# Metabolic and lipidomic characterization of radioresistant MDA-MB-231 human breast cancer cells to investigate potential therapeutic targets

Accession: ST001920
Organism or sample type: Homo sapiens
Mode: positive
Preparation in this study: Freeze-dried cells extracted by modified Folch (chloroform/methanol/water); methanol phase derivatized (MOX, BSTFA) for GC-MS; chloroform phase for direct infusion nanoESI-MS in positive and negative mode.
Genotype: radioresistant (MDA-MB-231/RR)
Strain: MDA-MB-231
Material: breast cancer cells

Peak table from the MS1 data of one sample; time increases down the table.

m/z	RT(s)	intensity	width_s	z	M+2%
1008.7	5	1.8e4	1	-	-
833.9	5	1.8e4	8	-	-
611.2	5	3.4e4	2	-	-
595.5	5	1.8e4	1	-	-
687.0	5	1.7e4	1	-	-
809.8	5	1.7e4	6	-	-
641.5	5	1.6e4	5	-	-
1009.1	5	2.7e4	10	-	-
734.5	5	2.3e4	3	-	-
782.7	5	2.2e4	1	-	-
532.0	5	1.7e4	2	-	-
639.0	5	1.8e4	4	-	-
532.4	5	1.6e4	2	-	-
608.8	6	3.3e4	14	-	-
576.4	6	2.6e4	14	-	-
896.2	6	2.2e4	4	-	-
688.1	6	1.6e4	1	-	-
760.1	6	3.2e4	1	-	-
786.1	6	2.8e4	1	-	-
808.3	6	1.7e4	6	-	-
563.3	6	2.8e4	2	-	-
612.3	6	2.3e4	6	-	-
579.2	6	2.2e4	3	-	-
816.0	6	2.0e4	3	-	-
622.5	6	2.0e4	4	-	-
762.6	6	1.8e4	3	-	-
586.1	6	2.7e4	4	-	-
616.2	6	1.8e4	2	-	-
746.3	6	1.9e4	2	-	-
586.1	7	2.6e4	3	-	-
775.0	7	2.2e4	3	-	-
1014.0	7	2.1e4	3	-	-
608.3	7	3.0e4	3	-	-
827.4	7	1.7e4	1	-	-
1034.7	7	1.7e4	3	-	-
746.5	7	2.7e4	6	-	-
810.5	7	2.1e4	11	-	-
578.7	7	2.5e4	5	-	-
733.1	7	2.3e4	7	-	-
768.4	7	2.1e4	5	-	-
825.2	7	1.7e4	5	-	-
578.2	7	2.5e4	4	-	-
789.4	7	2.4e4	2	-	-
639.4	7	1.7e4	8	-	-
786.1	7	3.1e4	0	-	-
776.3	7	1.9e4	16	-	-
684.3	7	1.7e4	3	-	-
720.4	8	2.8e4	6	-	-
734.5	8	2.7e4	5	-	-
790.5	8	2.1e4	3	-	-
706.6	8	1.7e4	7	-	-
732.5	8	3.4e4	2	-	-
806.5	8	1.7e4	2	-	-
704.0	8	1.9e4	5	-	-
687.9	8	1.6e4	3	-	-
685.0	8	2.3e4	8	-	-
594.5	8	2.2e4	1	-	-
615.3	8	1.8e4	1	-	-
687.1	8	1.8e4	15	-	-
761.2	8	3.4e4	5	-	-
641.0	8	1.8e4	8	-	-
583.1	8	1.6e4	5	-	-
774.1	8	1.6e4	8	-	-
578.2	8	2.3e4	5	-	-
522.7	8	1.8e4	4	-	-
757.8	8	1.8e4	5	-	-
985.5	8	1.7e4	3	-	-
1168.3	8	1.8e4	3	-	-
671.7	8	1.7e4	6	-	-
808.4	9	2.1e4	9	-	-
828.3	9	1.9e4	8	1	-
795.6	9	1.7e4	10	-	-
507.3	9	2.3e4	1	-	-
823.0	9	2.1e4	7	-	-
733.4	9	2.3e4	7	-	-
784.2	9	1.9e4	5	-	-
615.1	9	2.7e4	5	-	-
894.9	9	1.7e4	2	-	-
595.4	9	2.2e4	2	-	-
532.2	9	2.1e4	10	-	-
617.0	9	2.0e4	2	-	-
565.2	9	1.6e4	5	-	-
591.3	9	2.0e4	6	-	-
1037.7	9	1.7e4	2	-	-
624.7	9	1.7e4	4	-	-
766.5	9	1.7e4	1	-	-
586.2	10	2.6e4	4	-	-
734.7	10	2.5e4	4	-	-
785.6	10	2.4e4	7	-	-
782.6	10	2.4e4	6	1	-
777.3	10	2.2e4	2	-	-
596.2	10	1.7e4	1	-	-
819.5	10	3.4e4	2	1	-
576.8	10	2.3e4	9	-	-
759.8	10	2.1e4	3	-	-
703.5	10	2.4e4	8	-	-
704.4	10	2.4e4	3	-	-
746.4	10	2.3e4	1	-	-
1014.8	10	1.9e4	3	-	-
590.7	10	1.7e4	10	-	-
785.9	10	2.6e4	3	-	-
823.2	10	2.6e4	8	-	-
622.9	10	1.8e4	6	-	-
630.9	10	1.6e4	13	-	-
1035.9	10	2.6e4	2	-	-
624.1	10	2.1e4	12	-	-
777.1	10	1.9e4	10	-	-
752.5	10	1.7e4	3	-	-
794.9	10	1.6e4	2	-	-
578.7	10	3.1e4	10	-	-
532.1	10	2.8e4	3	1	-
612.8	10	2.7e4	13	-	-
831.8	10	1.9e4	5	-	-
522.2	10	1.7e4	3	-	-
615.4	10	1.6e4	2	-	-
832.5	10	2.0e4	4	-	-
613.9	10	1.9e4	6	-	-
820.3	10	3.2e4	2	-	-
685.1	10	2.3e4	5	-	-
1169.4	10	2.3e4	3	-	-
590.8	10	2.3e4	11	-	-
563.3	11	2.4e4	4	-	-
1035.2	11	1.7e4	3	-	-
828.8	11	1.6e4	1	-	-
1014.1	11	2.3e4	5	1	-
627.2	11	2.2e4	4	-	-
721.5	11	2.1e4	6	-	-
825.4	11	1.9e4	6	-	-
806.2	11	1.7e4	5	-	-
758.1	11	2.8e4	9	-	-
563.2	11	2.5e4	5	-	-
684.0	11	2.4e4	4	-	-
625.1	11	2.3e4	2	-	-
718.8	11	2.1e4	3	-	-
834.8	11	1.8e4	6	-	-
793.7	11	1.7e4	3	-	-
748.3	11	1.6e4	3	-	-
586.0	11	3.0e4	9	-	-
608.1	11	3.0e4	11	-	-
789.6	11	2.3e4	1	-	-
768.4	11	2.3e4	5	-	-
799.6	11	2.2e4	1	-	-
596.1	11	2.0e4	1	-	-
671.1	11	1.9e4	2	-	-
790.1	11	1.8e4	5	-	-
657.2	11	1.7e4	1	-	-
732.2	11	2.6e4	3	-	-
805.2	11	2.4e4	7	-	-
795.7	11	2.3e4	4	-	-
684.1	11	2.0e4	5	-	-
778.2	11	1.6e4	4	-	-
720.4	11	3.0e4	5	-	-
626.8	11	2.3e4	8	-	-
746.4	11	2.3e4	6	-	-
773.1	11	1.8e4	4	-	-
640.1	11	1.7e4	3	-	-
626.2	11	1.7e4	4	-	-
632.4	11	1.6e4	5	-	-
782.6	11	2.1e4	3	-	-
783.6	11	2.0e4	9	-	-
778.0	11	1.6e4	3	-	-
686.2	12	2.3e4	5	-	-
591.9	12	2.2e4	6	-	-
1037.3	12	1.8e4	3	-	-
784.8	12	3.0e4	11	-	-
804.7	12	2.5e4	0	-	-
1036.7	12	2.2e4	3	-	-
775.1	12	2.0e4	10	-	-
701.6	12	1.7e4	2	-	-
719.4	12	1.7e4	7	-	-
611.2	12	3.4e4	3	-	-
532.1	12	2.5e4	6	1	-
833.2	12	2.1e4	9	-	-
832.7	12	2.0e4	13	-	-
591.7	12	1.7e4	3	-	-
686.1	12	1.7e4	3	-	-
615.0	12	2.7e4	2	-	-
797.0	12	2.1e4	4	-	-
687.6	12	1.9e4	3	-	-
687.8	12	1.8e4	3	-	-
598.4	12	1.7e4	3	-	-
610.7	12	3.3e4	3	-	-
507.8	12	3.3e4	1	-	-
583.0	12	2.1e4	4	-	-
985.5	12	2.1e4	5	1	-
752.1	12	1.8e4	2	-	-
1034.4	12	1.8e4	9	-	-
747.4	12	1.8e4	4	-	-
594.0	12	2.8e4	8	-	-
798.8	12	2.3e4	3	-	-
706.4	12	1.7e4	10	-	-
564.2	12	1.7e4	10	-	-
735.6	12	1.7e4	7	-	-
720.4	12	3.3e4	6	1	-
817.0	12	2.4e4	3	-	-
810.5	12	2.2e4	8	-	-
895.0	12	2.2e4	4	-	-
819.8	12	2.7e4	1	-	-
790.3	12	2.7e4	1	-	-
796.7	12	2.3e4	5	-	-
797.4	12	2.2e4	11	-	-
600.0	12	2.0e4	1	-	-
813.5	12	1.8e4	6	-	-
719.4	12	1.6e4	2	-	-
824.8	13	1.8e4	4	-	-
823.4	13	2.3e4	6	-	-
624.7	13	2.1e4	4	-	-
832.8	13	2.0e4	1	-	-
766.4	13	1.7e4	4	-	-
579.8	13	1.7e4	4	-	-
640.6	13	1.6e4	5	-	-
685.1	13	2.4e4	6	-	-
1036.2	13	2.2e4	6	-	-
806.4	13	1.9e4	4	-	-
1040.6	13	1.7e4	5	-	-
734.6	13	2.4e4	4	-	-
799.5	13	2.4e4	5	-	-
782.5	13	2.2e4	3	-	-
831.4	13	2.0e4	7	-	-
832.5	13	2.0e4	4	-	-
809.7	13	1.8e4	6	-	-
701.4	13	1.7e4	1	-	-
811.6	13	2.1e4	7	-	-
748.2	13	1.8e4	1	1	-
508.6	13	2.0e4	6	-	-
598.7	13	2.0e4	10	-	-
806.1	13	1.7e4	9	-	-
796.5	13	2.7e4	4	-	-
895.0	13	2.0e4	2	-	-
575.7	13	2.0e4	3	-	-
1036.7	13	1.9e4	5	-	-
768.4	13	2.8e4	5	-	-
777.4	13	2.2e4	2	-	-
627.7	13	2.1e4	4	-	-
671.0	13	1.9e4	1	-	-
794.4	13	1.8e4	5	-	-
1169.8	13	1.6e4	4	-	-
616.8	13	1.6e4	3	-	-
613.1	14	2.6e4	8	-	-
707.8	14	1.8e4	1	-	-
586.9	14	1.6e4	7	-	-
684.1	14	2.6e4	3	-	-
612.5	14	2.3e4	9	-	-
704.4	14	2.2e4	8	-	-
614.5	14	2.0e4	5	-	-
606.6	14	2.0e4	3	-	-
790.5	14	1.9e4	1	-	-
785.8	14	3.3e4	8	-	-
733.6	14	2.8e4	7	-	-
579.2	14	2.8e4	4	-	-
896.4	14	2.5e4	14	1	-
790.8	14	1.7e4	5	1	-
821.1	14	2.2e4	9	-	-
1035.7	14	2.2e4	2	-	-
702.7	14	2.0e4	11	-	-
748.3	14	2.0e4	7	-	-
623.3	14	1.7e4	6	-	-
792.4	14	1.7e4	13	-	-
747.6	14	1.7e4	6	-	-
800.0	14	3.2e4	1	-	-
1013.6	14	3.2e4	1	-	-
1009.3	14	2.9e4	13	-	-
817.4	14	2.8e4	2	-	-
759.6	14	2.7e4	8	-	-
703.4	14	2.2e4	7	-	-
1169.4	14	1.6e4	4	-	-
832.5	14	2.7e4	6	-	-
639.9	14	1.8e4	5	-	-
826.6	14	1.7e4	13	-	-
795.4	14	1.7e4	2	-	-
876.4	14	1.7e4	2	-	-
610.2	14	3.3e4	8	-	-
1034.9	14	1.9e4	2	-	-
812.5	14	1.8e4	4	-	-
835.6	14	1.7e4	2	-	-
850.5	14	1.7e4	5	-	-
1015.7	14	1.7e4	2	-	-
809.4	14	1.6e4	2	-	-
778.4	14	1.8e4	3	1	-
821.7	14	1.6e4	3	-	-
1168.3	15	2.6e4	2	-	-
704.4	15	2.4e4	4	-	-
810.6	15	2.3e4	5	1	-
789.9	15	2.3e4	1	-	-
591.9	15	2.2e4	5	-	-
768.4	15	2.1e4	6	-	-
773.1	15	1.8e4	4	-	-
749.6	15	1.6e4	2	-	-
593.1	15	2.8e4	5	-	-
640.9	15	2.3e4	3	-	-
828.5	15	1.9e4	7	-	-
592.5	15	2.9e4	8	-	-
762.4	15	2.7e4	8	-	-
792.3	15	1.8e4	4	-	-
783.5	15	1.8e4	6	-	-
759.0	15	3.2e4	14	-	-
757.9	15	2.9e4	3	-	-
684.0	15	2.4e4	6	-	-
824.7	15	2.2e4	7	-	-
613.3	15	2.1e4	2	-	-
775.3	15	1.9e4	7	-	-
684.6	15	1.9e4	3	-	-
768.7	15	1.8e4	1	-	-
583.1	15	1.8e4	4	-	-
720.8	15	1.7e4	1	1	-
744.4	15	1.7e4	1	-	-
1026.8	15	1.6e4	5	-	-
627.1	15	2.5e4	1	-	-
790.2	15	2.0e4	5	-	-
985.0	15	1.8e4	2	-	-
959.7	15	1.7e4	1	-	-
832.7	15	3.0e4	13	-	-
746.6	15	2.7e4	7	-	-
817.5	15	2.7e4	5	-	-
817.6	15	2.6e4	1	-	-
593.8	15	2.5e4	3	-	-
775.5	15	2.4e4	2	1	-
824.3	15	2.3e4	2	-	-
772.8	15	2.3e4	3	1	-
837.3	15	1.9e4	4	-	-
1071.4	15	1.7e4	4	-	-
617.0	15	1.7e4	4	-	-
834.8	15	2.5e4	6	-	-
814.9	15	2.4e4	10	-	-
763.3	15	2.0e4	3	-	-
688.2	15	1.9e4	6	-	-
986.0	15	1.9e4	3	-	-
814.8	15	2.7e4	11	-	-
590.4	15	2.0e4	6	-	-
744.3	15	1.9e4	3	1	-
1033.7	15	1.8e4	9	-	-
614.1	15	1.8e4	5	-	-
583.0	16	2.8e4	1	-	-
615.1	16	2.7e4	4	1	-
624.8	16	2.3e4	1	-	-
746.8	16	1.8e4	2	-	-
1014.8	16	1.7e4	3	-	-
792.7	16	1.7e4	3	-	-
504.6	16	1.7e4	3	-	-
762.4	16	3.1e4	4	-	-
507.3	16	2.9e4	3	-	-
774.9	16	2.4e4	5	-	-
827.8	16	2.1e4	6	-	-
748.5	16	2.0e4	10	-	-
796.1	16	1.8e4	9	-	-
795.7	16	1.8e4	14	-	-
831.1	16	1.7e4	6	-	-
609.4	16	3.1e4	3	-	-
563.1	16	2.6e4	6	-	-
579.5	16	2.4e4	2	-	-
485.0	16	2.1e4	2	-	-
825.9	16	2.0e4	9	-	-
766.3	16	1.7e4	3	-	-
820.6	16	2.9e4	5	-	-
720.6	16	2.6e4	1	-	-
685.1	16	2.2e4	8	-	-
747.6	16	1.9e4	1	-	-
735.5	16	1.9e4	5	-	-
809.9	16	1.7e4	5	-	-
808.6	16	2.8e4	9	-	-
805.4	16	2.7e4	7	-	-
782.5	16	2.5e4	3	-	-
986.3	16	2.3e4	7	-	-
774.6	16	2.2e4	11	-	-
780.4	16	2.2e4	11	-	-
1168.2	16	2.1e4	10	-	-
639.6	16	2.0e4	2	-	-
522.9	16	1.7e4	7	-	-
778.3	16	1.7e4	5	-	-
632.0	16	1.6e4	2	-	-
578.7	16	3.2e4	10	-	-
808.5	16	2.2e4	7	-	-
1168.2	16	2.1e4	8	-	-
769.3	16	1.8e4	5	-	-
742.3	16	1.7e4	6	-	-
752.5	16	1.7e4	4	-	-
799.9	16	3.0e4	4	-	-
627.0	16	3.0e4	5	-	-
733.5	16	2.7e4	9	-	-
611.8	16	2.7e4	5	-	-
614.9	16	2.4e4	5	-	-
1038.1	16	2.1e4	1	-	-
1042.2	16	1.8e4	5	1	-
772.4	16	1.7e4	5	-	-
895.1	16	2.4e4	5	-	-
825.9	16	2.0e4	9	-	-
828.3	16	1.8e4	1	-	-
815.7	17	2.9e4	6	-	-
576.6	17	2.7e4	8	-	-
1014.2	17	2.6e4	10	-	-
810.6	17	2.5e4	10	1	-
822.7	17	2.4e4	12	-	-
641.1	17	2.1e4	4	-	-
718.6	17	1.8e4	4	-	-
584.2	17	1.8e4	1	-	-
641.6	17	1.7e4	7	-	-
1009.7	17	2.7e4	2	-	-
896.5	17	2.6e4	6	-	-
1037.2	17	2.6e4	2	-	-
577.5	17	2.4e4	9	-	-
